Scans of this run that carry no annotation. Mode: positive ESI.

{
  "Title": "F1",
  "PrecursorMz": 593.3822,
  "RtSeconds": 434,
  "peaks": [[86.0988,42],[93.0704,22],[120.0875,28],[121.1071,33],[141.1371,25],[185.0873,29],[200.1498,22],[217.0783,25],[228.1380,37],[240.2348,36],[260.1914,35],[268.2227,43],[269.1400,25],[319.1339,28],[365.1294,27],[382.2656,75],[383.2681,59],[388.2074,28],[446.2896,39],[450.3349,43],[452.3411,24],[461.3046,27],[467.3605,64],[470.3170,23],[471.2508,26],[477.2734,22],[480.2827,22],[487.3257,37],[495.3613,33],[544.3371,100],[545.3470,29],[573.3570,22],[576.3489,28],[577.1385,32],[579.1204,23],[585.8745,23]]
}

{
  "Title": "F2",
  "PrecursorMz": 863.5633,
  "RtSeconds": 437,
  "peaks": [[109.0993,7],[135.1175,8],[177.1611,7],[184.0723,31],[185.1171,6],[193.0806,5],[217.1356,7],[221.1323,6],[256.2624,7],[264.2711,33],[265.2661,7],[265.2891,7],[339.2871,10],[341.3029,7],[367.3220,7],[426.0605,6],[459.2861,6],[477.2267,8],[502.5003,6],[520.5011,15],[521.5112,19],[522.5215,12],[523.5112,6],[541.5309,7],[601.5207,31],[602.5231,19],[603.5349,100],[604.5329,42],[605.5484,43],[606.5491,14],[681.8590,7],[695.4207,7],[721.3952,9],[755.9416,6],[820.7543,6],[861.6090,6]]
}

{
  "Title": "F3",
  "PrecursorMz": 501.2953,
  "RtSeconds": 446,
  "peaks": [[123.0786,3],[123.1171,2],[145.9982,6],[164.0065,3],[184.1353,2],[195.0025,4],[203.1802,3],[341.3017,15],[361.2739,14],[362.2793,4],[363.2887,3],[382.9786,3],[443.2529,12],[461.2625,100],[462.2676,13],[477.2154,4],[478.2393,2],[495.2465,3]]
}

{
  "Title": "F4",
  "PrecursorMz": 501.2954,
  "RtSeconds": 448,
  "peaks": [[102.0618,3],[107.0888,3],[111.1221,3],[119.0863,3],[121.0878,3],[126.0395,3],[133.0997,7],[135.0773,3],[145.9930,4],[157.0835,3],[165.0910,10],[167.1573,3],[169.0454,3],[176.9986,4],[181.0830,4],[193.1535,3],[201.1592,3],[209.1190,5],[221.1320,4],[237.1128,3],[254.1040,3],[255.1400,3],[291.2263,8],[293.2262,3],[297.1324,3],[339.2911,3],[341.3053,7],[361.2718,13],[362.2749,9],[363.2839,7],[388.7132,3],[443.2532,6],[461.2628,100],[462.2576,11],[488.3061,5],[496.3159,4]]
}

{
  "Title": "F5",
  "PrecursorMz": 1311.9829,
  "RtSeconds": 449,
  "peaks": [[184.0735,4],[204.0908,3],[264.2678,3],[366.1439,19],[462.3116,3],[506.3235,3],[506.3785,3],[524.2888,2],[524.3723,100],[525.3707,40],[526.3635,3],[526.3992,6],[528.2078,4],[538.3853,3],[546.3549,10],[562.3331,3],[620.6029,4],[690.2393,3],[736.3963,3],[746.6353,6],[747.6197,2],[749.5891,3],[788.6140,7],[795.6326,2],[800.6521,4],[827.6665,4],[828.6780,5],[836.6521,3],[853.6907,3],[862.6270,3],[877.3342,5],[908.6358,3],[1020.0812,4],[1132.1016,3],[1307.9686,3],[1311.9806,30]]
}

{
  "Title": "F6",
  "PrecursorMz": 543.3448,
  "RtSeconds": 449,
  "peaks": [[99.0419,3],[104.1071,35],[104.1362,3],[105.1087,2],[106.0526,2],[123.0405,5],[123.1122,3],[146.9766,3],[149.0926,2],[179.1828,3],[181.1687,3],[184.0735,7],[195.0968,5],[197.0430,3],[197.0784,8],[198.1170,3],[198.9836,3],[221.1413,3],[254.1100,3],[257.9789,3],[263.1520,3],[264.2680,2],[268.2710,2],[274.0858,5],[282.1531,2],[297.2034,2],[331.6687,3],[341.3023,6],[353.7069,3],[444.2949,2],[487.2784,100],[488.2809,7],[490.9455,2],[507.5013,2],[525.2050,3],[543.3487,5]]
}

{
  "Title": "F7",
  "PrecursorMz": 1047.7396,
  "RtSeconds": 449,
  "peaks": [[104.1091,4],[184.0716,9],[204.0882,6],[251.1312,3],[286.1415,4],[344.1971,4],[366.1396,6],[368.2395,4],[392.2874,5],[487.2170,4],[504.2953,4],[514.2241,5],[524.3690,100],[525.3696,36],[527.3713,5],[528.2282,4],[546.3551,10],[548.2244,4],[569.2728,4],[627.2986,10],[726.3636,6],[742.5820,8],[743.3945,4],[744.5883,4],[774.6123,3],[794.6121,4],[804.9775,4],[810.5626,4],[816.5519,4],[909.9868,3],[928.5954,4],[956.7642,4],[987.5379,4],[1016.0665,4],[1045.9255,4],[1047.7314,35]]
}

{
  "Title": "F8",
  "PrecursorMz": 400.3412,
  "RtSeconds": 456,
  "peaks": [[85.0289,100],[86.0288,5],[94.1111,3],[95.0874,7],[110.9775,4],[111.1176,3],[119.0857,3],[121.1024,3],[123.1123,3],[131.0694,2],[141.1087,3],[144.1015,9],[145.1022,9],[161.9886,3],[162.1055,3],[179.9796,4],[183.0613,4],[184.0717,4],[195.1356,4],[208.1091,2],[230.2223,3],[238.2535,3],[239.2352,9],[253.1597,3],[257.2449,4],[283.2734,7],[284.2657,4],[296.0553,3],[309.2040,2],[313.1655,4],[321.1583,3],[340.1748,2],[341.2150,2],[341.2641,25],[359.2619,2],[400.3383,54]]
}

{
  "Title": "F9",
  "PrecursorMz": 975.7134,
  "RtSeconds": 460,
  "peaks": [[104.1056,6],[184.0722,2],[264.2667,3],[466.3371,2],[508.3762,10],[509.3754,5],[510.2957,2],[510.3908,100],[511.3938,27],[512.3993,3],[632.6362,3],[634.6491,2]]
}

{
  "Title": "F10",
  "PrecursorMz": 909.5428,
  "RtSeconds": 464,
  "peaks": [[184.0694,41],[186.1030,7],[225.0425,7],[230.1037,6],[233.1641,6],[243.1358,7],[261.0369,9],[283.0160,100],[341.3001,9],[377.1558,6],[444.2168,6],[491.3229,7],[495.5777,8],[526.3345,6],[578.5235,9],[628.5400,35],[629.5527,29],[630.5479,13],[631.5530,7],[649.5150,17],[650.5147,14],[651.5261,8],[652.5156,6],[654.8065,7],[682.6548,8],[698.3975,11],[759.3629,6],[788.6010,7],[816.4364,6],[879.2294,7],[905.5139,6],[906.7225,17],[906.8060,7],[907.5353,6],[907.7358,6],[909.5451,47]]
}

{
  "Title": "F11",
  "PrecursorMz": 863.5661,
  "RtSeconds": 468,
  "peaks": [[119.0808,2],[121.1016,3],[137.1343,2],[153.1322,2],[172.0743,3],[175.1427,3],[184.0731,20],[185.0662,3],[185.0908,3],[207.0845,3],[231.1524,3],[263.2371,3],[264.2629,4],[265.2715,4],[268.2705,5],[283.0121,4],[314.1969,2],[341.2955,2],[363.2743,3],[387.1485,3],[409.3188,2],[426.3629,3],[520.4988,3],[581.4426,2],[601.5126,24],[602.5264,6],[603.5296,100],[603.6323,3],[604.5380,42],[605.5525,23],[606.5533,7],[607.5549,4],[684.3792,3],[721.6219,3],[821.5281,3],[845.6658,3]]
}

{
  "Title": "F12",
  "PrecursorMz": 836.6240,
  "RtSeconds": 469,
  "peaks": [[98.9827,3],[119.0874,3],[124.9975,3],[183.1048,4],[184.0737,100],[185.0763,5],[203.1824,3],[207.9957,3],[268.2687,3],[311.2845,3],[337.2773,3],[343.1725,5],[361.2741,8],[364.2925,4],[366.1359,6],[389.3112,5],[426.3556,3],[434.4354,3],[450.2288,3],[465.2379,3],[474.3685,4],[500.2491,3],[575.5058,4],[577.5186,27],[578.5245,5],[605.5389,4],[651.5423,8],[652.5290,3],[653.5422,8],[654.5549,4],[654.6149,6],[655.5652,3],[695.6279,4],[747.4976,4],[776.5964,6],[808.4136,3]]
}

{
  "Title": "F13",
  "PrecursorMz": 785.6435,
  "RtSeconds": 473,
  "peaks": [[124.9988,2],[184.0728,100],[185.0757,3],[601.5156,2],[603.5328,10],[605.5515,7]]
}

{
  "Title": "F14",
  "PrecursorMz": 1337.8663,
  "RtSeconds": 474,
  "peaks": [[165.0883,3],[168.0632,8],[184.0713,6],[204.0826,9],[205.0890,4],[339.2439,2],[366.1376,100],[367.1409,12],[368.1515,4],[368.2066,2],[478.2851,3],[484.2581,3],[513.2345,3],[528.1907,14],[529.2014,4],[628.6168,5],[630.6156,3],[631.6348,2],[632.6195,2],[690.2429,8],[691.2527,4],[720.6047,2],[753.5859,3],[775.6458,2],[784.5844,5],[788.6080,9],[789.6242,3],[792.5906,3],[792.6721,3],[810.5891,8],[918.5309,2],[953.6968,3],[1268.6885,2],[1318.8348,4],[1319.8374,3],[1335.3655,3]]
}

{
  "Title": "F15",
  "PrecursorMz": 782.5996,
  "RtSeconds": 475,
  "peaks": [[121.1097,4],[133.0990,4],[147.1212,5],[151.1446,3],[159.1102,3],[184.0729,100],[185.0756,4],[291.2713,3],[294.3112,5],[307.3009,5],[313.2741,4],[335.3310,7],[337.2701,16],[338.2709,6],[339.2925,10],[361.2732,20],[362.2755,8],[363.2909,9],[387.2936,9],[388.2888,4],[389.3037,31],[390.3068,9],[392.2906,5],[446.3366,12],[520.3779,5],[601.5195,6],[603.5262,4],[605.5392,3],[637.5543,3],[639.5658,13],[640.5744,7],[641.5852,11],[642.5964,4],[643.6008,6],[722.5074,3],[780.5875,3]]
}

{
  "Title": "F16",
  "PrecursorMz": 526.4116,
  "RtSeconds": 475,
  "peaks": [[80.0564,3],[85.1004,4],[95.0820,2],[97.0663,3],[99.0477,3],[102.0881,9],[107.0832,3],[111.0806,2],[115.0408,4],[123.1161,6],[125.0028,2],[130.9903,3],[131.0706,2],[133.0501,3],[177.1080,4],[184.0730,11],[221.1361,2],[236.1028,2],[255.2305,23],[256.2346,9],[312.2878,100],[313.2935,11],[314.2988,4],[327.1993,6],[331.2297,2],[338.3042,2],[339.3036,3],[341.3098,4],[377.0687,2],[386.2728,2],[464.3570,2],[498.9621,3],[516.3019,2],[524.4087,4],[526.4117,10]]
}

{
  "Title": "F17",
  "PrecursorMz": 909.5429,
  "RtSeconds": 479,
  "peaks": [[173.0904,8],[184.0722,100],[185.0720,8],[200.1388,6],[283.0183,100],[300.2345,6],[324.0558,10],[337.1951,6],[397.2271,6],[400.3336,7],[415.2555,7],[417.3677,7],[432.2457,9],[437.4816,7],[474.9001,7],[482.3033,6],[572.4274,7],[627.5311,13],[628.5381,14],[629.5499,50],[630.5392,22],[634.3870,8],[649.5117,28],[650.5161,16],[651.5314,11],[652.5400,12],[653.5585,8],[657.8107,8],[665.5000,8],[669.5319,7],[866.4617,7],[906.5948,8],[906.7241,11],[907.5732,6],[907.7199,12],[909.5432,52]]
}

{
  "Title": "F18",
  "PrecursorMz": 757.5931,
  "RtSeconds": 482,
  "peaks": [[141.1633,3],[184.0725,100],[185.0804,5],[247.2416,4],[294.3184,3],[308.3047,5],[330.2788,3],[337.2715,18],[338.2734,5],[339.2888,18],[361.2706,10],[362.2740,7],[363.2846,26],[364.2854,6],[366.3083,4],[367.3219,3],[368.3285,3],[392.2861,5],[393.3008,4],[418.3056,7],[420.3226,9],[577.5110,4],[611.5392,3],[612.5347,5],[613.5524,37],[614.5589,21],[615.5679,15],[616.5669,5],[617.5915,4],[618.5790,6],[620.6003,3],[753.5531,5],[754.5724,9],[755.5302,3],[755.5764,8],[757.5882,8]]
}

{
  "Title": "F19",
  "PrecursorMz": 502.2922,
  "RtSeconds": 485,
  "peaks": [[94.0418,4],[95.0953,5],[96.0918,4],[109.0645,4],[135.1160,5],[139.0713,5],[173.0095,4],[175.1468,7],[201.0858,4],[235.1280,3],[237.1502,8],[239.1241,4],[253.0652,4],[263.0455,10],[264.0544,5],[283.2702,5],[293.2098,4],[310.3134,3],[319.1058,43],[320.1161,4],[337.1266,5],[344.1785,4],[348.1319,4],[361.2756,4],[375.1691,100],[375.3151,6],[376.1718,25],[393.1752,8],[403.2294,5],[431.2312,34],[432.2282,7],[459.2417,3],[459.2800,6],[472.2617,3],[487.2995,4],[488.3116,4]]
}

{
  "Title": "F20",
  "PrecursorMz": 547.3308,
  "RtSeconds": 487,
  "peaks": [[107.0812,3],[122.1026,2],[143.0949,2],[159.1083,2],[164.9455,2],[184.0727,3],[203.0957,2],[221.1181,2],[225.0486,2],[263.0429,5],[316.2679,2],[318.8736,2],[319.1079,39],[319.1492,5],[320.1162,7],[321.8263,2],[375.1706,100],[376.1714,24],[377.1864,5],[412.2781,2],[431.2335,19],[432.2266,6],[433.2375,3],[487.3042,6],[488.2978,3],[509.2729,6],[545.3428,2]]
}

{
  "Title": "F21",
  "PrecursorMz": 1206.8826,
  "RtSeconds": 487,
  "peaks": [[184.0742,37],[185.0798,5],[275.3117,3],[350.1277,3],[451.2553,2],[587.5578,3],[607.5577,2],[613.5588,3],[718.5017,2],[718.5817,9],[719.5771,7],[720.5910,100],[721.5919,52],[722.5951,10],[724.5258,3],[744.5995,4],[746.6088,4],[747.5817,3],[748.6073,3],[749.6166,3],[758.5288,2],[768.5752,5],[769.6111,4],[770.5920,4],[770.6606,3],[771.6094,3],[772.6035,4],[788.6169,3],[792.5878,2],[794.6119,4],[796.6302,3],[811.5988,4],[816.6700,2],[833.5085,2],[1056.5809,3],[1203.1824,3]]
}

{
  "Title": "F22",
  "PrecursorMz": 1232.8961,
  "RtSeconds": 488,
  "peaks": [[184.0720,38],[185.1381,3],[337.2628,3],[366.1382,5],[522.3732,3],[604.5328,3],[605.5557,4],[606.5554,3],[607.5459,3],[608.5151,3],[708.7984,3],[720.6021,3],[738.9894,3],[740.5527,3],[742.5767,18],[743.5635,13],[744.4983,3],[744.5895,40],[745.5974,26],[746.6036,100],[746.8593,3],[747.6082,41],[747.9446,3],[748.6138,26],[749.0801,3],[749.6165,6],[753.5605,3],[768.5605,3],[769.5865,3],[770.5826,3],[771.0861,4],[789.6209,4],[794.5804,4],[795.5843,3],[1134.3191,3],[1158.7056,3]]
}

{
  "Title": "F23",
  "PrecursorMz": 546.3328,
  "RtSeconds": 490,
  "peaks": [[97.0687,2],[98.9859,2],[124.9978,2],[164.1178,2],[179.1041,3],[184.0718,10],[263.0474,12],[285.1350,2],[319.1091,18],[320.1095,9],[321.1181,2],[334.2320,2],[372.3589,9],[375.1705,100],[376.1744,25],[377.1809,2],[390.3743,3],[391.3670,2],[393.1823,3],[431.2346,18],[432.2331,8],[487.2874,4],[509.2621,2]]
}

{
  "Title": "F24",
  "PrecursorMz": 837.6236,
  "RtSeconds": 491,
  "peaks": [[119.0864,3],[135.1186,3],[146.9839,4],[181.9766,3],[184.0722,100],[184.1198,3],[185.0759,4],[207.9947,3],[327.7353,4],[330.2690,5],[341.3090,3],[361.2722,8],[363.3011,4],[389.3024,4],[474.3602,5],[487.6815,3],[575.5002,5],[576.8195,4],[577.5161,22],[578.5126,8],[651.5324,6],[653.5491,18],[654.5557,6],[655.5568,8],[656.5693,5],[695.6307,4],[696.6257,4],[775.5162,3],[777.5966,4],[779.5790,3],[818.5846,3],[829.9470,3],[832.5867,3],[833.6129,3],[835.5117,3],[835.6755,6]]
}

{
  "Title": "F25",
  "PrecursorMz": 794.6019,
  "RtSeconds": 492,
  "peaks": [[146.9814,6],[184.0728,100],[185.0754,6],[587.5355,2],[605.5469,25],[606.5537,22],[607.5536,9],[609.5154,3],[651.5408,2],[653.5500,2],[733.5148,9],[734.5086,4],[735.5292,6],[736.5348,3],[737.5431,3],[792.5831,11],[794.6022,15]]
}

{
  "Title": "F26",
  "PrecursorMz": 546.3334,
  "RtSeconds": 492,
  "peaks": [[203.1815,2],[263.0416,7],[264.0485,4],[284.2709,2],[319.1075,26],[319.1831,3],[320.1118,4],[337.1188,3],[375.1700,100],[376.1728,22],[377.1746,9],[393.1814,3],[431.2325,39],[432.2397,6],[441.2290,2],[464.2286,3],[487.3021,6],[509.2761,2]]
}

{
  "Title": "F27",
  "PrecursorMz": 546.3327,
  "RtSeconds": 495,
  "peaks": [[79.0561,12],[92.0566,4],[97.0613,5],[110.1081,4],[115.9609,5],[123.0406,4],[123.1164,4],[123.1344,5],[135.1175,8],[147.1143,5],[168.0636,7],[201.0990,9],[204.1839,5],[209.0764,5],[255.9968,5],[263.0434,19],[276.0818,6],[279.0376,4],[293.0791,5],[319.1082,49],[320.1020,9],[325.1981,5],[329.1642,7],[365.1507,4],[372.3582,11],[374.2047,4],[375.1693,100],[375.3793,5],[376.1722,28],[431.2411,20],[432.2440,21],[445.2953,4],[464.3544,4],[487.2885,8],[490.3981,6],[506.3611,4]]
}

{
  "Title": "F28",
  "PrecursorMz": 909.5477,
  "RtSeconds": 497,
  "peaks": [[123.0771,5],[125.0047,5],[129.0957,7],[184.0735,100],[185.1373,6],[225.1644,6],[259.1682,5],[280.8781,6],[283.0200,83],[287.1500,6],[307.2939,6],[311.2971,6],[334.1555,7],[339.2952,5],[341.3074,7],[342.3006,5],[366.1498,5],[367.3378,5],[484.3186,7],[534.9680,5],[624.4203,6],[627.5364,24],[628.5370,19],[629.5427,28],[630.5441,8],[631.5659,9],[650.5132,14],[651.5412,10],[653.5401,6],[654.5602,5],[848.6699,6],[853.6768,6],[905.7103,11],[906.7430,12],[907.7156,16],[909.5464,35]]
}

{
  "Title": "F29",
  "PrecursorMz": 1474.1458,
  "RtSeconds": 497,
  "peaks": [[184.0768,12],[340.2972,7],[366.1342,7],[460.3135,6],[587.6853,7],[629.6883,7],[704.5393,6],[720.5876,88],[721.5347,6],[721.5953,42],[722.6013,11],[728.5522,12],[729.5574,9],[730.5808,7],[742.5744,11],[744.5904,71],[744.7386,7],[745.5948,24],[746.6022,100],[747.6050,45],[748.6150,22],[749.6155,8],[750.5323,6],[750.6444,6],[753.5552,7],[770.6108,47],[771.6071,39],[772.6052,30],[773.6206,21],[774.5351,6],[774.6204,24],[775.6259,8],[775.6682,8],[822.6342,7],[827.6938,6],[1470.1951,7]]
}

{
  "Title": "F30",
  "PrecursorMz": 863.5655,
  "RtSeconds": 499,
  "peaks": [[103.0901,5],[111.1152,8],[123.0284,5],[138.0504,6],[163.1495,3],[184.0755,49],[185.0763,4],[207.1745,5],[244.2165,4],[251.1887,4],[264.2683,11],[266.2553,4],[282.2773,5],[283.0122,4],[283.0521,5],[299.2547,4],[309.7462,4],[330.2792,4],[341.2415,5],[341.2971,5],[342.3114,5],[358.2456,4],[406.1248,5],[484.3727,4],[490.4802,4],[521.5045,4],[578.5303,4],[601.5223,16],[602.5226,7],[603.5328,100],[604.5353,41],[605.5506,21],[606.5492,4],[607.5599,4],[844.5951,4],[845.5807,4]]
}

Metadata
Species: Homo sapiens
MS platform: maXis
Preparation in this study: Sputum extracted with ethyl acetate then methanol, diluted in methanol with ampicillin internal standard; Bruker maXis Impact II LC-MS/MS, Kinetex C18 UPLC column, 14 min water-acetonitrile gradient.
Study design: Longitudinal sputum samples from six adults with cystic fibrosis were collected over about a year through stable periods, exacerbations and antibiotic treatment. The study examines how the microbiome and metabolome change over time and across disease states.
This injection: extract: ethyl acetate and methanol; clinical group: cystic fibrosis; method: Bruker maXis Impact II, C18 reversed-phase LC-MS/MS; material: sputum
Data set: Longitudinal CF Sputum Samples
Accession: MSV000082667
